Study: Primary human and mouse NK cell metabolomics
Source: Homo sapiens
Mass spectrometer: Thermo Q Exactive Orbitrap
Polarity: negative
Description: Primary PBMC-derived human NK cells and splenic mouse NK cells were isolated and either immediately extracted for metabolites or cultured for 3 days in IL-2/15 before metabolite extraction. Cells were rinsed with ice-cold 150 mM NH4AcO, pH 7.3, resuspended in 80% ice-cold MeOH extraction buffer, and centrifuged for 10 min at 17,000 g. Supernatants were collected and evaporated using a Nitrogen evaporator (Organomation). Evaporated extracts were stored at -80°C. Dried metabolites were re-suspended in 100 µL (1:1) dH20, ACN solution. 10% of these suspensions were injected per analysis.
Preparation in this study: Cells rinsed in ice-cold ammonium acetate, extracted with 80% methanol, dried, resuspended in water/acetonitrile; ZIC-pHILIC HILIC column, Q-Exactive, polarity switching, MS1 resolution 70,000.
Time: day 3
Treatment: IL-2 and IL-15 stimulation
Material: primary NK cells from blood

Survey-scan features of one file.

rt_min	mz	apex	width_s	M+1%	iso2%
2.14	290.028	2.5e4	115	-	-
2.14	184.107	1.8e4	145	-	-
2.14	118.049	1.8e4	36	-	-
2.14	156.942	1.6e4	108	-	-
2.14	147.028	1.5e4	16	-	-
2.14	240.869	1.5e4	89	-	-
2.19	355.096	6.4e4	142	-	-
2.19	100.984	5.9e4	287	-	-
2.19	122.966	5.7e4	145	-	-
2.19	93.033	4.3e4	157	-	-
2.19	240.098	3.2e4	16	-	-
2.19	134.912	2.1e4	191	-	-
2.19	128.008	1.6e4	102	-	-
2.19	250.035	1.3e4	128	-	-
2.19	80.010	1.1e4	125	-	-
2.25	148.999	8.5e4	13	-	-
2.25	215.046	8.0e4	152	-	-
2.25	74.989	6.7e4	23	-	-
2.25	166.045	3.8e4	56	-	-
2.25	184.990	3.4e4	19	-	-
2.25	172.039	2.4e4	13	-	-
2.25	114.932	1.6e4	151	-	-
2.25	89.041	1.6e4	165	-	-
2.25	273.075	1.2e4	128	-	-
2.31	206.045	1.3e5	152	-	-
2.31	241.071	7.0e4	19	-	-
2.31	188.938	5.1e4	118	-	-
2.31	181.990	4.2e4	13	-	-
2.31	377.981	2.4e4	26	-	-
2.31	124.039	1.2e4	128	-	-
2.36	173.985	7.4e4	16	-	-
2.36	312.009	5.4e4	111	-	-
2.36	393.039	3.3e4	13	-	-
2.36	140.976	1.8e4	125	-	-
2.36	331.264	1.7e4	131	-	-
2.36	166.062	1.2e4	105	-	-
2.36	236.123	1.1e4	30	-	-
2.36	185.963	9.7e3	98	-	-
2.41	253.085	3.9e4	191	-	-
2.41	126.903	2.1e4	155	-	-
2.41	84.007	1.2e4	152	-	-
2.41	146.986	1.1e4	111	-	-
2.41	176.037	1.1e4	39	-	-
2.41	97.028	1.0e4	98	-	-
2.41	221.117	9.6e3	16	-	-
2.47	564.133	2.0e5	16	29	-
2.47	352.039	2.0e5	23	-	-
2.47	194.904	1.6e5	172	-	-
2.47	729.083	1.4e5	13	47	-
2.47	415.021	1.4e5	16	23	-
2.47	79.955	9.3e4	125	-	-
2.47	586.115	6.8e4	20	34	-
2.47	391.002	5.2e4	16	-	-
2.47	117.054	4.6e4	46	-	-
2.47	88.262	3.9e4	16	-	-
2.47	480.992	3.8e4	16	-	-
2.47	109.028	3.6e4	16	-	-
2.47	195.904	2.9e4	52	-	-
2.47	564.072	2.9e4	16	-	-
2.47	164.953	2.5e4	145	-	-
2.47	136.050	2.2e4	76	-	-
2.47	272.882	2.0e4	148	-	-
2.47	110.034	1.8e4	69	-	-
2.47	520.984	1.8e4	13	-	-
2.47	133.050	1.8e4	89	-	-
2.47	231.040	1.3e4	138	-	-
2.47	181.016	1.1e4	33	-	-
2.47	122.023	9.8e3	99	-	-
2.47	221.080	9.7e3	26	-	-
2.52	176.019	1.2e5	16	21	-
2.52	411.005	4.5e4	20	-	-
2.52	135.010	2.0e4	23	-	-
2.52	413.002	1.6e4	13	-	-
2.52	299.258	1.4e4	142	-	-
2.52	172.828	1.4e4	63	-	-
2.52	215.127	1.3e4	33	-	-
2.52	228.203	9.1e3	33	-	-
2.57	133.990	1.1e5	17	-	-
2.57	406.315	6.1e4	20	26	-
2.57	144.044	3.9e4	17	-	-
2.57	142.956	2.5e4	17	-	-
2.57	114.956	1.3e4	142	-	-
2.57	328.167	1.1e4	66	-	-
2.63	165.076	8.8e4	27	-	-
2.63	137.081	4.2e4	27	-	-
2.63	229.037	2.8e4	30	-	-
2.63	135.969	2.8e4	30	-	-
2.63	244.169	1.1e4	118	-	-
2.63	88.047	9.2e3	43	-	-
2.68	116.933	1.8e5	13	-	-
2.68	130.929	1.7e5	13	-	-
2.68	171.830	1.5e5	13	-	-
2.68	125.898	1.3e5	13	-	-
2.68	138.969	9.4e4	13	-	-
2.68	136.861	8.3e4	13	-	-
2.68	132.928	7.3e4	13	-	-
2.68	127.896	4.6e4	17	-	-
2.68	308.052	1.5e4	27	-	-
2.68	108.055	1.4e4	27	-	-
2.68	251.030	9.6e3	98	-	-
2.68	111.936	9.1e3	20	-	-
2.74	96.958	5.9e4	20	-	-
2.74	95.023	1.4e4	53	-	-
2.74	138.066	8.6e3	27	-	-
2.74	201.123	8.5e3	20	-	-
2.80	125.034	6.1e4	33	-	-
2.80	152.985	1.7e4	17	-	-
2.80	151.050	1.5e4	27	-	-
2.80	261.080	9.7e3	20	-	-
2.85	124.990	9.0e4	20	-	-
2.85	109.039	7.9e4	255	-	-
2.85	230.011	3.6e4	16	-	-
2.85	170.831	2.7e4	79	-	-
2.85	227.055	1.6e4	50	-	-
2.85	107.023	1.3e4	165	-	-
2.85	186.076	1.0e4	66	-	-
2.85	286.910	1.0e4	46	-	-
2.85	135.893	1.0e4	26	-	-
2.85	222.913	8.5e3	36	-	-
2.85	144.055	7.1e3	36	-	-
2.91	246.056	1.1e5	59	9	-
2.91	147.064	4.3e4	40	-	-
2.91	168.997	2.6e4	20	-	-
2.91	150.987	2.2e4	16	-	-
2.91	210.930	1.5e4	66	-	-
2.91	168.834	1.5e4	82	-	-
2.91	294.902	1.1e4	63	-	-
2.91	124.050	1.1e4	46	-	-
2.91	122.034	1.0e4	23	-	-
2.91	107.043	1.0e4	26	-	-
2.91	417.973	9.4e3	47	-	-
2.91	92.926	7.7e3	23	-	-
2.91	137.985	7.4e3	16	-	-
2.91	110.071	7.1e3	23	-	-
2.96	345.124	1.4e5	16	-	-
2.96	138.054	1.4e5	20	-	-
2.96	122.059	6.7e4	20	-	-
2.96	350.015	5.1e4	16	-	-
2.96	379.152	3.0e4	20	-	-
2.96	208.063	2.8e4	49	-	-
2.96	190.047	2.7e4	16	-	-
2.96	144.065	2.5e4	62	-	-
2.96	108.044	2.3e4	26	-	-
2.96	357.108	2.2e4	13	-	-
2.96	204.042	2.1e4	13	-	-
2.96	230.039	2.0e4	16	-	-
2.96	379.090	1.4e4	13	-	-
2.96	136.039	1.3e4	79	-	-
2.96	180.924	1.1e4	40	-	-
2.96	115.050	9.3e3	13	-	-
2.96	264.004	8.6e3	36	-	-
3.02	164.034	2.2e4	33	-	-
3.02	93.044	2.0e4	30	-	-
3.02	272.039	1.4e4	13	-	-
3.02	290.159	1.3e4	20	-	-
3.02	329.975	1.3e4	43	-	-
3.02	246.897	1.2e4	26	-	-
3.02	81.044	9.0e3	23	-	-
3.02	83.049	8.3e3	36	-	-
3.02	268.070	8.1e3	43	-	-
3.07	167.052	3.4e4	95	-	-
3.07	276.060	1.2e4	62	-	-
3.07	153.054	8.8e3	20	-	-
3.07	280.235	8.7e3	13	-	-
3.12	213.010	1.6e5	46	23	-
3.12	248.996	6.4e4	23	-	-
3.12	224.011	5.5e4	53	-	-
3.12	216.051	4.2e4	20	-	-
3.12	203.000	3.9e4	16	-	-
3.12	255.087	3.5e4	30	-	-
3.12	120.044	1.1e4	53	-	-
3.12	427.029	1.1e4	33	-	-
3.12	279.905	8.7e3	13	-	-
3.12	195.051	8.4e3	23	-	-
3.12	123.043	8.1e3	16	-	-
3.18	95.060	9.2e4	13	-	-
3.18	228.930	3.8e4	108	-	-
3.18	373.149	2.7e4	56	-	-
3.18	214.008	1.5e4	43	-	-
3.18	187.107	1.4e4	59	-	-
3.18	162.075	1.2e4	16	-	-
3.18	199.952	1.2e4	79	-	-
3.18	255.038	1.0e4	30	-	-
3.18	203.055	1.0e4	33	-	-
3.18	74.992	9.9e3	62	-	-
3.18	316.878	9.3e3	33	-	-
3.18	102.018	6.6e3	20	-	-
3.24	162.959	1.9e4	69	-	-
3.24	204.912	1.9e4	131	-	-
3.24	149.045	1.3e4	23	-	-
3.24	206.948	1.2e4	102	-	-
3.24	154.013	1.2e4	16	-	-
3.24	197.066	1.1e4	39	-	-
3.24	253.143	6.9e3	26	-	-
3.29	136.990	1.1e5	26	-	-
3.29	302.065	1.3e4	13	-	-
3.29	219.938	1.3e4	79	-	-
3.29	195.076	1.1e4	36	-	-
3.29	207.086	1.1e4	26	-	-
3.29	241.143	8.0e3	39	-	-
3.35	134.045	2.0e5	39	6	-
3.35	103.038	6.7e4	40	-	-
3.35	116.049	1.6e4	26	-	-
3.35	217.118	1.6e4	20	-	-
3.35	258.144	1.4e4	26	-	-
3.35	138.091	1.3e4	122	-	-
3.35	278.027	1.1e4	20	-	-
3.35	138.986	8.6e3	30	-	-
3.35	244.904	8.6e3	63	-	-
3.35	360.886	8.2e3	23	-	-
3.35	210.079	7.3e3	39	-	-
3.40	256.046	3.5e4	26	-	-
3.40	409.111	2.5e4	30	-	-
3.40	158.044	2.2e4	17	-	-
3.40	100.002	1.4e4	56	-	-
3.40	166.064	1.4e4	132	-	-
3.40	258.043	1.3e4	17	-	-
3.40	260.927	1.2e4	66	-	-
3.40	358.878	9.8e3	36	-	-
3.46	127.050	1.0e5	33	-	-
3.46	200.001	8.4e4	20	-	-
3.46	198.953	8.3e4	162	-	-
3.46	220.935	4.4e4	122	-	-
3.46	409.174	2.6e4	30	-	-
3.46	320.894	2.1e4	108	-	-
3.46	236.043	1.7e4	23	-	-
3.51	139.050	9.4e4	30	-	-
3.51	154.946	7.7e4	158	-	-
3.51	242.051	3.7e4	26	-	-
3.51	132.011	2.7e4	36	-	-
3.51	121.075	1.5e4	16	-	-
3.51	461.060	1.4e4	102	-	-
3.51	199.084	1.3e4	16	-	-
3.51	491.988	1.3e4	79	-	-
3.51	111.055	1.2e4	62	-	-
3.51	103.997	1.2e4	86	-	-
3.51	269.138	9.9e3	17	-	-
3.51	431.093	9.8e3	16	-	-
3.51	180.076	9.3e3	13	-	-
3.51	155.945	9.3e3	36	-	-
3.51	410.040	8.9e3	36	-	-
3.51	188.034	8.2e3	17	-	-
3.51	398.019	7.3e3	16	-	-
3.51	160.968	6.4e3	26	-	-
3.57	215.066	1.5e5	49	8	-
3.57	145.012	6.7e4	26	-	-
3.57	185.011	6.3e4	26	-	-
3.57	260.061	4.6e4	30	-	-
3.57	387.130	4.6e4	30	-	-
3.57	99.007	4.1e4	29	-	-
3.57	392.029	2.0e4	135	-	-
3.57	212.022	1.6e4	23	-	-
3.57	282.043	1.4e4	23	-	-
3.57	219.086	1.3e4	69	-	-
3.57	269.062	1.2e4	23	-	-
3.62	171.076	9.8e4	49	-	-
3.62	178.070	5.4e4	26	-	-
3.62	298.912	2.6e4	96	-	-
3.62	155.081	2.3e4	89	-	-
3.62	165.065	2.3e4	26	-	-
3.62	197.956	2.2e4	171	-	-
3.62	395.088	2.1e4	125	-	-
3.62	400.052	1.8e4	46	-	-
3.62	470.006	1.5e4	112	-	-
3.62	214.047	9.2e3	23	-	-
3.67	240.084	7.7e4	59	-	-
3.67	280.901	3.1e4	99	-	-
3.67	262.066	2.8e4	56	-	-
3.67	257.923	2.5e4	148	-	-
3.67	385.147	1.8e4	13	-	-
3.67	407.144	1.7e4	49	-	-
3.67	112.970	1.6e4	19	-	-
3.67	387.996	1.2e4	98	-	-
3.67	371.032	9.9e3	29	-	-
3.67	392.066	9.4e3	29	-	-
3.67	78.965	7.5e3	23	-	-
3.67	291.097	6.5e3	26	-	-
3.73	88.039	5.1e4	62	-	-
3.73	153.065	3.7e4	19	-	-
3.73	187.998	3.6e4	40	-	-
3.73	166.047	3.3e4	145	-	-
3.73	93.000	1.9e4	16	-	-
3.73	175.060	1.6e4	23	-	-
3.73	74.023	1.5e4	66	-	-
3.73	106.979	1.2e4	36	-	-
3.78	429.188	2.3e4	59	-	-
3.78	208.117	2.2e4	26	-	-
3.78	218.091	1.8e4	46	-	-
3.78	131.034	1.6e4	79	-	-
3.78	318.027	1.5e4	49	-	-
3.78	144.028	1.4e4	49	-	-
3.78	437.211	1.3e4	23	-	-
3.78	190.070	1.3e4	36	-	-
3.78	281.097	1.2e4	32	-	-
3.78	166.009	1.1e4	16	-	-
3.78	321.079	9.6e3	42	-	-
3.78	107.043	9.3e3	23	-	-
3.78	121.039	9.0e3	16	-	-
3.84	112.050	2.1e5	29	-	-
3.84	146.080	5.5e4	62	-	-
3.84	322.075	3.7e4	49	-	-
3.84	142.049	3.2e4	73	-	-
3.84	96.976	3.0e4	171	-	-
3.84	294.073	1.5e4	59	-	-
3.84	168.020	1.4e4	36	-	-
3.84	251.077	1.2e4	19	-	-
3.84	259.118	1.0e4	49	-	-
3.84	171.999	1.0e4	52	-	-
3.84	216.086	9.6e3	30	-	-
3.84	144.101	9.4e3	16	-	-
3.89	326.123	1.5e5	29	16	-
3.89	236.091	9.9e4	26	13	-
3.89	130.049	4.4e4	53	-	-
3.89	277.016	3.5e4	13	-	-
3.89	208.060	3.0e4	53	-	-
3.89	189.002	2.2e4	73	-	-
3.89	258.073	2.2e4	23	-	-
3.89	405.162	1.6e4	13	-	-
3.89	254.079	1.5e4	33	-	-
3.89	218.113	1.5e4	29	-	-
3.89	192.101	1.1e4	23	-	-
3.89	164.057	1.1e4	23	-	-
3.89	202.071	9.0e3	86	-	-
3.89	278.102	8.5e3	16	-	-
3.89	139.075	8.3e3	40	-	-
3.94	148.060	1.4e5	23	-	-
3.94	111.018	1.1e5	27	-	-
3.94	180.032	1.1e5	161	-	-
3.94	120.065	5.2e4	23	-	-
3.94	310.027	3.0e4	30	-	-
3.94	167.052	2.4e4	26	-	-
3.94	218.044	1.8e4	23	-	-
3.94	181.016	1.8e4	83	-	-
3.94	221.117	1.2e4	76	-	-
3.94	77.968	1.1e4	111	-	-
4.00	279.037	1.2e5	23	-	-
4.00	204.062	1.0e5	27	-	-
4.00	243.061	9.4e4	23	-	-
4.00	375.157	8.1e4	30	16	-
4.00	377.140	7.2e4	152	-	-
4.00	235.071	6.2e4	40	-	-
4.00	249.048	5.3e4	26	-	-
4.00	281.034	4.6e4	23	-	-
4.00	174.054	4.2e4	23	-	-
4.00	408.139	3.9e4	20	-	-
4.00	181.049	3.8e4	43	-	-
4.00	393.105	3.7e4	23	-	-
4.00	164.061	3.5e4	23	-	-
4.00	391.123	3.2e4	17	-	-
4.00	356.157	3.0e4	26	-	-
4.00	226.008	2.2e4	37	-	-
4.00	459.077	2.1e4	23	-	-
4.00	260.128	2.0e4	162	-	-
4.00	445.979	1.6e4	17	-	-
4.00	146.059	1.6e4	20	-	-
4.00	184.037	1.5e4	13	-	-
4.00	130.064	1.5e4	13	-	-
4.00	126.054	1.3e4	138	-	-
4.00	288.045	1.3e4	17	-	-
4.00	173.956	1.2e4	83	-	-
4.00	169.052	1.2e4	92	-	-
4.00	136.947	1.1e4	76	-	-
4.00	319.027	1.1e4	23	-	-
4.06	222.029	1.3e5	20	-	-
4.06	134.893	8.9e4	47	-	-
4.06	353.113	7.6e4	23	-	-
4.06	338.035	7.5e4	27	15	-
4.06	115.919	4.2e4	89	-	-
4.06	224.026	4.1e4	27	-	-
4.06	165.067	3.9e4	27	-	-
4.06	119.048	2.9e4	30	-	-
4.06	180.065	2.8e4	27	-	-
4.06	192.065	2.5e4	27	-	-
4.06	72.007	1.7e4	17	-	-
4.06	118.064	1.6e4	23	-	-
4.06	196.027	1.4e4	40	-	-
4.06	159.028	1.3e4	36	-	-
4.06	375.998	1.3e4	23	-	-
4.06	135.893	1.3e4	20	-	-
4.06	250.994	1.2e4	23	-	-
4.06	167.016	1.2e4	26	-	-
4.06	114.054	8.7e3	79	-	-
4.11	84.950	1.0e5	20	-	-
4.11	248.052	5.0e4	47	-	-
4.11	417.177	3.7e4	37	-	-
4.11	103.054	2.9e4	23	-	-
4.11	146.096	2.0e4	37	-	-
4.11	139.936	1.7e4	168	-	-
4.11	91.038	1.6e4	14	-	-
4.11	266.150	1.5e4	106	-	-
4.11	111.936	1.1e4	79	-	-
4.11	138.939	1.1e4	103	-	-
4.11	191.032	1.0e4	27	-	-
4.11	127.013	9.9e3	119	-	-
4.17	322.090	1.7e5	13	-	-
4.17	89.019	5.8e4	40	-	-
4.17	229.081	1.6e4	50	-	-
4.17	172.060	1.5e4	96	-	-
4.17	310.095	1.3e4	17	-	-
4.17	262.976	1.3e4	13	-	-
